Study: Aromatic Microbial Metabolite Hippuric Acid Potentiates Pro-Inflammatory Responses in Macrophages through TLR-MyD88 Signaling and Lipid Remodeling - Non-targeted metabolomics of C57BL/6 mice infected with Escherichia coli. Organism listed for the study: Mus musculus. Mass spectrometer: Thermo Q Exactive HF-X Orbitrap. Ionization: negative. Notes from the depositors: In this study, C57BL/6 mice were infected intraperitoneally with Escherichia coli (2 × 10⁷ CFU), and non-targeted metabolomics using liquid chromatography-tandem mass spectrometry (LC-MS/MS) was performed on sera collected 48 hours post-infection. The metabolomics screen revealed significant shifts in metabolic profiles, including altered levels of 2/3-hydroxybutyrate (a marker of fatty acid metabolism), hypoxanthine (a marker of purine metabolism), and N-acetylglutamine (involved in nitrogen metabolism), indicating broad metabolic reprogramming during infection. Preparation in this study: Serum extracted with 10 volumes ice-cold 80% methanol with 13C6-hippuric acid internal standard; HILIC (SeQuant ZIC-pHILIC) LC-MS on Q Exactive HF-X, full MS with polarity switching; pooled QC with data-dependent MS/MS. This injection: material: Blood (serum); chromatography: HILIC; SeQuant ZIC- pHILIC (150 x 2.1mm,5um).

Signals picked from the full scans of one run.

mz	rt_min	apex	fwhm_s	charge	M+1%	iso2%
278.8519	16.48	9.6e4	11	-	-	-
616.6843	16.48	9.3e4	8	-	-	-
236.8613	16.50	5.1e5	11	-	-	-
276.8538	16.50	4.1e5	11	-	-	-
174.9524	16.50	3.6e5	17	-	-	-
398.7921	16.50	2.2e5	11	-	-	-
312.8691	16.50	1.9e5	14	-	-	-
494.7456	16.50	1.6e5	10	-	-	-
290.8612	16.52	5.5e5	14	-	-	-
428.7733	16.52	1.5e5	9	-	-	-
350.8248	16.52	1.0e5	9	-	-	-
89.0245	16.54	8.9e5	14	-	-	-
372.8067	16.54	2.6e5	10	-	-	-
214.9109	16.54	2.5e5	18	-	-	-
252.9052	16.54	1.7e5	24	-	-	-
334.8509	16.54	1.6e5	15	-	-	-
306.8351	16.54	1.4e5	10	-	-	-
371.8235	16.54	1.2e5	11	-	-	-
330.8537	16.54	1.0e5	16	-	-	-
238.8595	16.54	9.5e4	10	-	-	-
532.7010	16.54	9.2e4	8	-	-	-
139.9756	16.56	1.2e6	7	-	-	-
250.8686	16.56	3.1e5	15	-	-	-
412.7995	16.56	2.7e5	13	-	-	-
508.7524	16.56	1.9e5	11	-	-	-
492.7787	16.56	1.8e5	16	-	-	-
486.7706	16.56	1.8e5	11	-	-	-
93.0346	16.58	4.7e6	6	-	-	-
470.7968	16.58	3.0e5	15	-	-	-
426.8326	16.58	2.3e5	11	-	-	-
464.7884	16.58	1.4e5	9	-	-	-
440.8277	16.58	1.2e5	15	-	-	-
684.7178	16.58	1.0e5	11	-	-	-
448.8149	16.59	4.1e5	14	-	-	-
174.9751	16.59	1.2e5	17	-	-	-
78.9591	16.61	8.6e5	9	-	-	-
93.0013	16.63	9.4e5	5	-	-	-
646.7619	16.63	1.3e5	9	-	-	-
624.7796	16.63	9.6e4	14	-	-	-
410.8588	16.65	6.4e5	16	-	-	-
